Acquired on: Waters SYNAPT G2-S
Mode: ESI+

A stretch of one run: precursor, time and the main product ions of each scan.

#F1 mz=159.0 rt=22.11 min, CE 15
<peaks>
{159.0, 57}
{154.9, 61}
{153.8, 66}
{147.8, 49}
{146.2, 39}
{140.9, 55}
{136.3, 67}
{130.0, 46}
{121.2, 43}
{111.3, 73}
{109.6, 52}
{108.1, 53}
{104.7, 44}
{104.0, 59}
{96.9, 41}
{93.3, 47}
{88.6, 44}
{75.2, 57}
{75.0, 42}
{70.2, 56}
{65.4, 59}
{61.7, 47}
{61.2, 47}
{61.1, 55}
{59.4, 100}
{54.9, 39}
{53.2, 45}
{50.6, 46}
</peaks>

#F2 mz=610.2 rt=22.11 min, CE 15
<peaks>
{610.2, 12}
{406.9, 8}
{402.0, 11}
{401.0, 19}
{358.1, 6}
{357.1, 19}
{356.1, 41}
{355.1, 100}
{328.9, 6}
{327.0, 15}
{299.1, 6}
{283.0, 12}
{282.0, 6}
{282.0, 11}
{281.0, 52}
{269.0, 8}
{268.0, 14}
{268.0, 14}
{267.0, 69}
{265.0, 5}
{251.0, 5}
{249.6, 5}
{223.1, 9}
{221.1, 65}
{207.0, 8}
{147.1, 31}
{74.0, 5}
{73.0, 9}
</peaks>

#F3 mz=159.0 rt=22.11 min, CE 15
<peaks>
{113.0, 91}
{101.0, 100}
</peaks>

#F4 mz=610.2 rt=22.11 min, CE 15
<peaks>
{610.2, 11}
{577.1, 3}
{518.8, 6}
{489.0, 4}
{415.0, 6}
{402.0, 3}
{401.0, 17}
{358.0, 4}
{357.1, 25}
{356.1, 45}
{355.1, 100}
{339.0, 4}
{328.0, 4}
{327.0, 10}
{284.0, 4}
{283.0, 4}
{282.0, 5}
{281.0, 41}
{269.0, 7}
{268.0, 17}
{267.0, 58}
{251.0, 6}
{222.1, 8}
{221.1, 51}
{207.0, 9}
{149.0, 6}
{147.1, 17}
{73.0, 9}
</peaks>

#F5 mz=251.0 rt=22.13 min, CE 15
<peaks>
{241.9, 49}
{232.8, 65}
{231.0, 55}
{224.3, 60}
{221.3, 65}
{203.7, 71}
{200.0, 45}
{196.1, 55}
{189.9, 45}
{186.7, 59}
{152.0, 65}
{138.8, 75}
{118.3, 100}
{116.5, 63}
{104.2, 74}
{101.9, 50}
{100.8, 64}
{97.4, 97}
{96.1, 45}
{91.3, 85}
{81.6, 62}
{69.3, 65}
{65.1, 86}
{64.9, 47}
{64.8, 73}
{62.0, 84}
{61.8, 66}
{50.6, 69}
</peaks>

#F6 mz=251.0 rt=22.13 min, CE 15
<peaks>
{209.2, 100}
{202.8, 34}
{191.6, 40}
{159.0, 38}
{139.0, 28}
{138.9, 28}
{111.0, 28}
{108.1, 64}
{89.2, 64}
{89.1, 32}
{89.1, 43}
{69.4, 47}
{56.8, 38}
</peaks>

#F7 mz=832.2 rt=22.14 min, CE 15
<peaks>
{832.2, 19}
{777.1, 8}
{753.4, 8}
{736.9, 9}
{585.2, 9}
{503.2, 8}
{429.1, 12}
{415.0, 8}
{401.0, 9}
{375.2, 10}
{358.0, 8}
{356.1, 25}
{355.1, 100}
{342.0, 9}
{341.0, 12}
{327.0, 8}
{282.0, 8}
{281.0, 68}
{269.0, 8}
{267.0, 18}
{222.1, 10}
{221.1, 43}
{209.7, 8}
{207.0, 25}
{175.5, 8}
{147.1, 9}
{122.1, 11}
{73.0, 7}
</peaks>

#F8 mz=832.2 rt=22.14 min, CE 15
<peaks>
{832.2, 15}
{832.2, 13}
{813.8, 7}
{697.0, 7}
{425.9, 7}
{417.0, 7}
{415.0, 13}
{407.7, 8}
{367.9, 6}
{357.1, 21}
{356.1, 52}
{355.1, 100}
{341.0, 24}
{328.0, 8}
{327.0, 6}
{295.1, 7}
{284.0, 6}
{283.0, 16}
{282.0, 21}
{281.0, 15}
{281.0, 44}
{268.0, 12}
{267.0, 25}
{221.1, 53}
{208.0, 11}
{207.0, 20}
{147.1, 17}
{55.6, 6}
</peaks>

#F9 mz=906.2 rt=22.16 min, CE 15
<peaks>
{906.2, 26}
{884.8, 14}
{879.5, 13}
{685.3, 15}
{430.1, 26}
{429.1, 75}
{394.9, 13}
{391.4, 17}
{390.9, 13}
{379.6, 12}
{356.1, 38}
{355.1, 100}
{343.0, 14}
{342.0, 15}
{341.0, 85}
{315.6, 13}
{295.1, 16}
{281.0, 58}
{267.0, 32}
{222.1, 19}
{221.1, 58}
{208.0, 15}
{207.0, 28}
{185.6, 12}
{147.1, 23}
{104.2, 17}
{77.9, 19}
{73.0, 14}
</peaks>

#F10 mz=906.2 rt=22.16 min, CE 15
<peaks>
{906.2, 35}
{887.7, 12}
{725.5, 16}
{563.0, 12}
{546.8, 9}
{470.0, 9}
{463.4, 15}
{440.2, 9}
{430.1, 33}
{429.1, 77}
{415.0, 12}
{402.0, 11}
{382.2, 12}
{357.1, 9}
{356.1, 33}
{355.1, 100}
{342.0, 10}
{342.0, 31}
{341.0, 65}
{327.0, 14}
{325.0, 10}
{293.6, 18}
{282.0, 9}
{281.0, 67}
{222.1, 18}
{221.1, 30}
{147.1, 8}
{73.0, 9}
</peaks>

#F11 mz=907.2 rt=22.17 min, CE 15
<peaks>
{907.2, 15}
{907.2, 36}
{907.2, 17}
{876.7, 21}
{812.3, 13}
{534.8, 14}
{431.1, 15}
{430.1, 30}
{429.1, 100}
{423.0, 13}
{370.4, 15}
{357.1, 30}
{356.1, 21}
{355.1, 98}
{343.0, 24}
{342.0, 22}
{341.0, 22}
{341.0, 32}
{282.0, 14}
{281.0, 46}
{222.1, 19}
{221.1, 13}
{221.1, 32}
{207.0, 32}
{174.6, 18}
{147.1, 14}
{74.1, 15}
{65.0, 13}
</peaks>

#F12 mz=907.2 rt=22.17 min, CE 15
<peaks>
{907.2, 72}
{907.2, 14}
{900.9, 16}
{588.9, 14}
{510.4, 16}
{431.1, 38}
{430.1, 42}
{429.1, 54}
{429.1, 17}
{401.0, 21}
{383.4, 14}
{357.1, 14}
{357.1, 19}
{356.1, 31}
{355.1, 100}
{343.0, 24}
{342.0, 29}
{341.0, 21}
{341.0, 25}
{283.0, 15}
{282.0, 16}
{281.0, 70}
{269.0, 19}
{222.1, 20}
{221.1, 70}
{221.1, 16}
{208.0, 15}
{207.0, 27}
</peaks>

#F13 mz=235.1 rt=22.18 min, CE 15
<peaks>
{232.8, 30}
{230.1, 31}
{220.9, 33}
{186.5, 44}
{186.0, 100}
{182.9, 42}
{180.7, 36}
{179.3, 37}
{166.7, 37}
{164.8, 30}
{142.6, 34}
{137.1, 35}
{128.8, 35}
{126.2, 39}
{107.0, 30}
{105.0, 38}
{98.2, 35}
{91.8, 43}
{84.1, 36}
{79.8, 35}
{75.6, 33}
{74.5, 51}
{69.3, 36}
{68.0, 29}
{67.9, 33}
{67.2, 41}
{60.9, 32}
{55.1, 39}
</peaks>

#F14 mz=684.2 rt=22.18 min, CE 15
<peaks>
{684.2, 31}
{488.3, 6}
{431.1, 17}
{430.1, 26}
{429.1, 56}
{401.0, 19}
{356.1, 8}
{355.1, 24}
{343.0, 9}
{343.0, 6}
{342.0, 34}
{341.0, 100}
{326.0, 6}
{325.0, 17}
{295.1, 6}
{282.0, 8}
{281.0, 23}
{269.0, 4}
{268.0, 6}
{267.0, 14}
{247.8, 4}
{222.1, 9}
{221.1, 37}
{209.0, 6}
{208.0, 7}
{207.0, 28}
{147.1, 19}
{73.0, 11}
</peaks>

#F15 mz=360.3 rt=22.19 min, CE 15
<peaks>
{360.6, 3}
{360.3, 100}
{360.1, 2}
{307.0, 3}
{303.3, 4}
{298.7, 5}
{298.0, 3}
{288.1, 4}
{277.0, 4}
{270.7, 4}
{269.3, 17}
{269.3, 5}
{268.3, 10}
{268.3, 16}
{248.9, 2}
{220.9, 5}
{217.1, 3}
{199.7, 9}
{182.6, 3}
{146.3, 3}
{92.1, 3}
{91.3, 4}
{91.1, 23}
{90.6, 3}
{86.1, 4}
{74.1, 8}
{65.0, 4}
{58.1, 8}
</peaks>

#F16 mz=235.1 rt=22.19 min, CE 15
<peaks>
{235.1, 100}
{199.9, 34}
{192.1, 73}
{157.0, 44}
{153.6, 61}
{144.0, 32}
{128.2, 25}
{87.3, 40}
{86.7, 80}
{79.1, 97}
{58.4, 27}
</peaks>

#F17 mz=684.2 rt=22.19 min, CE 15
<peaks>
{684.2, 49}
{432.1, 6}
{431.1, 7}
{431.1, 13}
{430.1, 32}
{429.1, 64}
{402.0, 8}
{401.0, 12}
{401.0, 7}
{357.1, 8}
{356.1, 23}
{355.1, 38}
{344.0, 9}
{343.0, 14}
{343.0, 7}
{342.0, 7}
{342.0, 12}
{341.0, 100}
{325.0, 8}
{281.0, 20}
{281.0, 8}
{269.0, 8}
{267.0, 42}
{222.1, 8}
{221.1, 42}
{207.0, 28}
{147.1, 22}
{73.0, 21}
</peaks>

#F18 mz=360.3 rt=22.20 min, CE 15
<peaks>
{360.3, 100}
{360.0, 2}
{345.0, 2}
{342.4, 3}
{334.1, 2}
{285.1, 3}
{279.1, 3}
{270.3, 3}
{269.3, 15}
{268.3, 49}
{224.9, 3}
{223.1, 3}
{222.0, 4}
{195.1, 3}
{188.1, 3}
{165.1, 1}
{119.1, 4}
{91.1, 25}
</peaks>

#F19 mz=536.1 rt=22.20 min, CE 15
<peaks>
{508.6, 13}
{448.9, 19}
{415.0, 13}
{392.8, 11}
{391.8, 10}
{329.0, 13}
{328.0, 13}
{327.0, 20}
{283.0, 30}
{282.0, 16}
{281.0, 100}
{265.0, 10}
{252.1, 12}
{207.0, 15}
{179.7, 9}
{169.4, 10}
{168.9, 13}
{147.1, 30}
{126.7, 15}
{125.7, 15}
{124.1, 10}
{116.2, 9}
{109.2, 10}
{97.2, 11}
{95.6, 13}
{72.5, 11}
{59.4, 11}
{53.8, 12}
</peaks>

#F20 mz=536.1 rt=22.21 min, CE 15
<peaks>
{509.8, 5}
{504.1, 6}
{503.1, 10}
{500.0, 4}
{471.2, 7}
{465.1, 7}
{416.0, 8}
{415.0, 11}
{374.4, 6}
{342.0, 5}
{341.0, 7}
{341.0, 10}
{330.0, 8}
{328.0, 5}
{326.9, 9}
{293.2, 5}
{283.0, 26}
{282.0, 45}
{281.0, 100}
{281.0, 6}
{266.0, 19}
{265.0, 19}
{223.1, 4}
{221.1, 10}
{207.0, 7}
{149.1, 5}
{147.1, 36}
{73.0, 7}
</peaks>

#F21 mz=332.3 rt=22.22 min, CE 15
<peaks>
{332.3, 100}
{307.4, 3}
{304.4, 3}
{294.0, 3}
{275.0, 3}
{241.7, 3}
{241.3, 10}
{240.3, 66}
{219.0, 5}
{219.0, 4}
{201.0, 6}
{171.6, 4}
{171.1, 5}
{166.9, 3}
{163.0, 4}
{157.0, 6}
{143.6, 3}
{141.0, 4}
{138.9, 6}
{120.0, 3}
{117.7, 3}
{117.0, 3}
{104.9, 3}
{95.2, 4}
{91.1, 31}
{79.6, 3}
{74.0, 3}
{53.4, 3}
</peaks>

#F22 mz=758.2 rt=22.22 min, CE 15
<peaks>
{758.2, 18}
{600.6, 7}
{559.8, 6}
{530.1, 6}
{505.1, 7}
{503.1, 13}
{430.1, 16}
{429.1, 18}
{429.1, 5}
{416.0, 9}
{415.0, 6}
{415.0, 13}
{357.1, 5}
{355.1, 24}
{342.0, 12}
{341.0, 72}
{327.0, 28}
{283.0, 20}
{282.0, 33}
{282.0, 11}
{281.0, 100}
{267.0, 23}
{222.1, 11}
{221.1, 15}
{207.0, 22}
{149.0, 6}
{147.1, 36}
{107.7, 5}
</peaks>

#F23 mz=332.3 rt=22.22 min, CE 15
<peaks>
{332.3, 100}
{326.8, 3}
{311.5, 2}
{241.3, 2}
{241.3, 14}
{240.3, 66}
{209.0, 2}
{195.0, 3}
{191.0, 2}
{181.0, 2}
{165.0, 4}
{163.0, 1}
{159.0, 1}
{157.0, 3}
{141.0, 2}
{138.9, 8}
{123.0, 5}
{92.1, 4}
{91.1, 20}
{58.1, 1}
</peaks>

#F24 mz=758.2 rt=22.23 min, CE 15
<peaks>
{758.2, 22}
{504.1, 13}
{503.1, 15}
{459.0, 4}
{431.1, 6}
{429.1, 12}
{416.0, 7}
{416.0, 6}
{415.0, 14}
{355.1, 19}
{343.0, 4}
{343.0, 9}
{342.0, 11}
{341.0, 51}
{329.0, 4}
{328.0, 5}
{327.0, 16}
{283.0, 5}
{282.0, 28}
{281.0, 100}
{267.0, 6}
{265.0, 4}
{221.1, 26}
{208.0, 6}
{207.0, 11}
{149.0, 4}
{147.1, 13}
{73.0, 5}
</peaks>

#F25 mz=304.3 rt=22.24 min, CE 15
<peaks>
{304.3, 100}
{290.5, 40}
{263.4, 34}
{260.9, 37}
{243.7, 48}
{243.0, 42}
{212.2, 33}
{206.2, 61}
{205.2, 34}
{202.2, 36}
{188.2, 48}
{174.3, 65}
{171.0, 36}
{158.8, 44}
{136.4, 40}
{132.9, 49}
{110.3, 41}
{106.4, 37}
{99.7, 52}
{89.5, 43}
{78.4, 34}
{74.9, 37}
{67.2, 44}
{65.9, 33}
{63.0, 49}
{53.7, 46}
{51.7, 34}
{50.8, 52}
</peaks>

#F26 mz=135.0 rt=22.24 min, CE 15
<peaks>
{119.7, 73}
{105.0, 100}
{89.6, 68}
</peaks>

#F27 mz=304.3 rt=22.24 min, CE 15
<peaks>
{304.5, 5}
{304.3, 100}
{290.2, 5}
{275.2, 11}
{267.0, 6}
{256.8, 6}
{246.2, 8}
{237.0, 11}
{229.3, 13}
{213.2, 16}
{212.4, 10}
{212.2, 60}
{212.0, 7}
{138.9, 12}
{92.1, 6}
{91.1, 41}
{58.1, 19}
{52.8, 11}
</peaks>

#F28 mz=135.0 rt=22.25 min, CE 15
<peaks>
{130.6, 78}
{120.8, 100}
{64.8, 83}
{61.2, 74}
</peaks>

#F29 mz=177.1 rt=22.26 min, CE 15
<peaks>
{159.0, 100}
{155.9, 65}
{152.9, 66}
{147.7, 50}
{139.8, 44}
{134.2, 59}
{133.6, 49}
{132.9, 53}
{131.7, 65}
{131.0, 87}
{127.9, 54}
{117.5, 59}
{99.0, 53}
{98.8, 50}
{90.3, 58}
{85.3, 88}
{80.6, 59}
{79.4, 59}
{79.0, 54}
{79.0, 42}
{77.7, 54}
{68.0, 72}
{63.7, 93}
{63.1, 50}
{58.6, 48}
{54.5, 54}
{54.0, 41}
{50.9, 50}
</peaks>

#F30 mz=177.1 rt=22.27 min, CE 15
<peaks>
{175.1, 28}
{166.7, 38}
{160.0, 60}
{159.0, 49}
{152.5, 19}
{141.2, 17}
{135.0, 100}
{131.0, 35}
{130.0, 40}
{129.0, 20}
{119.0, 31}
{117.0, 49}
{113.0, 36}
{105.0, 57}
{97.0, 33}
{95.1, 20}
{88.0, 19}
{84.3, 23}
{79.1, 33}
{65.8, 17}
{65.1, 22}
{64.0, 48}
{63.0, 26}
{63.0, 24}
</peaks>

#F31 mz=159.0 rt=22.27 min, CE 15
<peaks>
{158.9, 49}
{154.1, 77}
{151.4, 48}
{143.6, 53}
{140.4, 52}
{132.7, 47}
{125.1, 73}
{122.0, 44}
{121.4, 65}
{120.9, 42}
{118.4, 52}
{117.0, 52}
{111.2, 100}
{107.7, 50}
{99.0, 69}
{92.0, 59}
{91.9, 48}
{90.3, 59}
{88.8, 63}
{86.9, 40}
{84.5, 63}
{82.1, 44}
{80.8, 81}
{80.0, 65}
{67.9, 50}
{66.7, 54}
{62.6, 47}
{51.1, 80}
</peaks>

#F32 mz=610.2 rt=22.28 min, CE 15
<peaks>
{610.2, 10}
{567.6, 5}
{402.0, 12}
{401.0, 24}
{384.9, 3}
{377.8, 4}
{357.1, 15}
{357.0, 12}
{356.1, 31}
{355.1, 100}
{327.0, 10}
{317.5, 3}
{283.0, 3}
{282.0, 16}
{281.0, 38}
{269.0, 5}
{268.0, 37}
{267.0, 50}
{265.0, 5}
{223.1, 3}
{222.1, 3}
{222.1, 7}
{221.1, 32}
{207.0, 6}
{149.0, 9}
{148.1, 4}
{147.1, 11}
{73.0, 17}
</peaks>

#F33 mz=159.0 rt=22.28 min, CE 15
<peaks>
{132.5, 90}
{119.0, 84}
{114.1, 75}
{111.1, 100}
{105.5, 33}
{87.0, 63}
</peaks>

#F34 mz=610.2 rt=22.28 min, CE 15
<peaks>
{610.2, 14}
{415.0, 6}
{415.0, 6}
{402.0, 5}
{401.0, 25}
{358.1, 6}
{357.1, 13}
{357.1, 15}
{356.1, 19}
{356.1, 24}
{356.0, 6}
{355.1, 100}
{328.0, 6}
{327.0, 12}
{283.0, 10}
{282.0, 14}
{281.0, 13}
{281.0, 29}
{269.0, 7}
{268.0, 16}
{267.0, 67}
{265.0, 5}
{223.1, 6}
{221.1, 53}
{207.0, 7}
{148.1, 8}
{147.1, 21}
{73.0, 12}
</peaks>

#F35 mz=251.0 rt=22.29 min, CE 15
<peaks>
{245.5, 66}
{239.7, 43}
{227.1, 41}
{225.8, 40}
{210.0, 39}
{208.6, 57}
{207.6, 70}
{194.8, 58}
{191.3, 64}
{189.5, 47}
{187.7, 43}
{180.9, 100}
{173.5, 43}
{164.5, 55}
{157.5, 49}
{148.6, 45}
{147.2, 49}
{132.9, 79}
{124.5, 47}
{112.1, 39}
{110.5, 65}
{105.3, 68}
{104.6, 45}
{88.9, 56}
{87.1, 45}
{79.9, 65}
{76.9, 45}
{60.1, 49}
</peaks>

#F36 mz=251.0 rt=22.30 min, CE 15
<peaks>
{244.1, 90}
{237.0, 57}
{226.8, 77}
{224.9, 100}
{202.5, 56}
{202.1, 73}
{151.1, 100}
{143.2, 63}
{130.5, 56}
{121.7, 53}
{120.2, 70}
{98.5, 53}
{93.4, 97}
</peaks>

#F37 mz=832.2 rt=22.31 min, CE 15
<peaks>
{832.2, 22}
{631.6, 9}
{561.6, 10}
{523.2, 12}
{517.1, 9}
{503.1, 8}
{415.0, 17}
{415.0, 8}
{373.6, 11}
{357.1, 9}
{357.1, 20}
{356.1, 28}
{355.1, 100}
{341.0, 35}
{327.0, 11}
{283.0, 24}
{281.0, 18}
{281.0, 55}
{269.0, 9}
{267.0, 21}
{222.1, 8}
{221.1, 42}
{207.0, 18}
{186.7, 8}
{147.1, 18}
{96.2, 8}
{78.8, 10}
{73.0, 12}
</peaks>

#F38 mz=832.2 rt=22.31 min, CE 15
<peaks>
{832.2, 24}
{679.0, 9}
{619.0, 10}
{531.2, 14}
{504.1, 9}
{503.1, 6}
{431.1, 9}
{429.1, 9}
{415.0, 8}
{402.0, 9}
{356.1, 50}
{355.1, 100}
{343.0, 6}
{342.0, 10}
{341.0, 33}
{283.0, 10}
{282.0, 22}
{281.0, 60}
{267.3, 7}
{267.0, 28}
{257.6, 10}
{223.1, 9}
{221.1, 50}
{207.0, 21}
{147.1, 19}
{121.0, 6}
{118.3, 7}
{73.0, 8}
</peaks>

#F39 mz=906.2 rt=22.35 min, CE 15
<peaks>
{906.2, 61}
{510.7, 9}
{481.4, 6}
{430.1, 9}
{429.1, 86}
{415.0, 10}
{403.0, 6}
{402.0, 8}
{401.0, 7}
{357.1, 18}
{356.1, 14}
{356.1, 11}
{356.1, 7}
{355.1, 33}
{355.1, 79}
{343.0, 17}
{342.0, 31}
{341.0, 100}
{282.0, 14}
{281.0, 43}
{281.0, 13}
{267.0, 15}
{225.0, 8}
{222.1, 24}
{221.1, 67}
{207.0, 13}
{207.0, 8}
{149.0, 7}
</peaks>

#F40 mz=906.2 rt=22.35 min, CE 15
<peaks>
{906.2, 24}
{906.2, 19}
{448.9, 8}
{431.1, 10}
{431.1, 9}
{430.1, 11}
{430.1, 42}
{429.6, 9}
{429.1, 33}
{429.1, 34}
{417.0, 9}
{415.0, 10}
{401.0, 8}
{369.1, 10}
{358.1, 9}
{356.1, 22}
{355.1, 100}
{343.0, 22}
{342.0, 19}
{341.0, 85}
{283.0, 12}
{282.0, 9}
{281.0, 97}
{267.0, 22}
{222.1, 11}
{221.1, 50}
{207.0, 23}
{147.1, 23}
</peaks>

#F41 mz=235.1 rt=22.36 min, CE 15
<peaks>
{229.3, 47}
{228.9, 53}
{209.4, 41}
{209.1, 52}
{201.0, 51}
{199.9, 41}
{197.6, 61}
{185.2, 44}
{181.6, 44}
{177.7, 41}
{174.8, 40}
{169.8, 47}
{161.6, 52}
{122.2, 54}
{119.3, 41}
{116.2, 66}
{106.0, 72}
{104.1, 46}
{103.0, 43}
{102.8, 58}
{94.7, 71}
{85.2, 40}
{81.0, 46}
{80.0, 42}
{74.6, 100}
{65.1, 52}
{61.1, 58}
{59.0, 66}
</peaks>

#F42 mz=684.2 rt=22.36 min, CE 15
<peaks>
{684.2, 28}
{616.7, 4}
{542.0, 6}
{475.0, 5}
{431.1, 12}
{430.1, 15}
{429.1, 53}
{426.8, 7}
{401.0, 12}
{356.1, 14}
{355.1, 48}
{343.0, 10}
{343.0, 8}
{342.0, 34}
{341.0, 100}
{327.0, 7}
{327.0, 4}
{326.0, 5}
{325.0, 9}
{281.0, 24}
{267.0, 26}
{223.1, 8}
{221.1, 61}
{209.0, 5}
{208.0, 8}
{207.0, 28}
{147.1, 23}
{73.0, 21}
</peaks>

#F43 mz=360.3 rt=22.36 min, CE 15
<peaks>
{360.3, 100}
{357.6, 4}
{356.3, 3}
{354.1, 2}
{341.9, 6}
{327.9, 2}
{311.9, 2}
{298.0, 4}
{295.5, 4}
{285.5, 2}
{283.5, 1}
{283.4, 2}
{279.1, 3}
{270.3, 2}
{269.3, 22}
{268.3, 48}
{245.2, 3}
{240.5, 2}
{221.0, 3}
{208.7, 2}
{193.0, 4}
{172.8, 3}
{132.3, 6}
{119.1, 8}
{97.1, 2}
{92.1, 4}
{91.1, 19}
</peaks>

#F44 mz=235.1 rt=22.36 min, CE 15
<peaks>
{211.7, 27}
{195.2, 100}
{178.8, 49}
{159.0, 24}
{138.9, 58}
{108.1, 19}
</peaks>

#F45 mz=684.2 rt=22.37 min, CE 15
<peaks>
{684.2, 26}
{432.1, 6}
{431.1, 6}
{431.1, 6}
{430.1, 5}
{430.1, 9}
{430.1, 9}
{429.1, 32}
{401.0, 18}
{357.1, 7}
{356.1, 18}
{355.1, 32}
{355.1, 16}
{343.0, 24}
{343.0, 7}
{342.0, 25}
{341.0, 100}
{325.0, 10}
{281.0, 29}
{268.0, 7}
{267.0, 27}
{222.1, 6}
{221.1, 47}
{208.0, 7}
{207.0, 24}
{148.1, 6}
{147.1, 11}
{73.0, 25}
</peaks>

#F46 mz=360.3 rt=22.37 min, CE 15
<peaks>
{360.3, 100}
{360.3, 2}
{349.2, 3}
{342.0, 3}
{325.0, 4}
{322.7, 3}
{314.1, 4}
{286.2, 11}
{282.1, 2}
{281.9, 2}
{269.3, 3}
{269.3, 12}
{268.3, 32}
{226.6, 2}
{197.5, 4}
{182.1, 2}
{170.6, 3}
{133.1, 2}
{129.3, 2}
{119.1, 3}
{105.0, 3}
{91.1, 22}
</peaks>

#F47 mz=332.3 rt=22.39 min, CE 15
<peaks>
{332.3, 100}
{267.3, 7}
{261.1, 7}
{241.3, 13}
{240.3, 62}
{236.8, 3}
{219.0, 5}
{200.2, 3}
{191.0, 4}
{176.8, 3}
{175.0, 5}
{167.9, 4}
{165.0, 4}
{163.0, 4}
{159.0, 5}
{157.0, 4}
{139.1, 4}
{138.9, 11}
{119.1, 4}
{111.7, 4}
{100.4, 4}
{99.4, 5}
{95.1, 4}
{91.1, 24}
{85.6, 3}
{76.8, 3}
{61.9, 4}
{58.8, 3}
</peaks>

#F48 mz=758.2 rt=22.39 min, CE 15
<peaks>
{758.2, 31}
{539.8, 7}
{504.1, 14}
{503.1, 12}
{430.1, 4}
{429.1, 18}
{429.1, 18}
{417.0, 5}
{415.0, 9}
{415.0, 9}
{357.1, 5}
{356.1, 5}
{355.1, 14}
{343.0, 7}
{342.0, 20}
{341.0, 50}
{328.0, 9}
{327.0, 20}
{283.0, 13}
{282.0, 20}
{281.0, 100}
{267.0, 12}
{222.1, 5}
{221.1, 24}
{207.0, 6}
{149.0, 5}
{147.1, 10}
{147.1, 13}
</peaks>

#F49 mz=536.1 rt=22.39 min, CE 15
<peaks>
{531.0, 4}
{520.1, 6}
{505.1, 6}
{504.1, 5}
{504.1, 5}
{503.1, 5}
{417.0, 5}
{415.0, 14}
{413.3, 6}
{342.0, 8}
{341.0, 14}
{329.0, 4}
{327.0, 16}
{326.9, 14}
{319.5, 6}
{298.4, 7}
{283.0, 11}
{283.0, 11}
{282.0, 27}
{281.0, 100}
{265.0, 13}
{249.0, 9}
{226.0, 4}
{221.1, 6}
{208.0, 8}
{207.0, 27}
{148.1, 10}
{147.1, 32}
</peaks>

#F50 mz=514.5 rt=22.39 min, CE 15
<peaks>
{514.8, 4}
{514.5, 100}
{491.3, 6}
{459.3, 2}
{433.1, 3}
{429.2, 3}
{424.1, 6}
{424.0, 9}
{423.5, 7}
{423.5, 11}
{422.5, 49}
{383.1, 3}
{349.0, 8}
{348.7, 6}
{346.6, 4}
{266.4, 8}
{261.4, 6}
{241.3, 5}
{240.3, 11}
{240.3, 8}
{240.2, 3}
{212.2, 4}
{120.9, 3}
{111.1, 4}
{110.2, 3}
{91.1, 3}
{65.0, 5}
{52.6, 3}
</peaks>

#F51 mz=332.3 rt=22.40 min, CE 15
<peaks>
{332.3, 100}
{329.8, 3}
{261.1, 4}
{241.3, 9}
{240.3, 73}
{221.0, 2}
{220.0, 3}
{219.0, 7}
{197.0, 2}
{195.0, 2}
{188.8, 3}
{183.4, 1}
{183.0, 2}
{177.0, 2}
{165.0, 3}
{163.0, 2}
{159.0, 2}
{158.0, 2}
{157.0, 4}
{142.0, 3}
{141.0, 2}
{138.9, 18}
{117.0, 3}
{104.9, 2}
{91.1, 28}
{79.0, 3}
{58.1, 2}
</peaks>
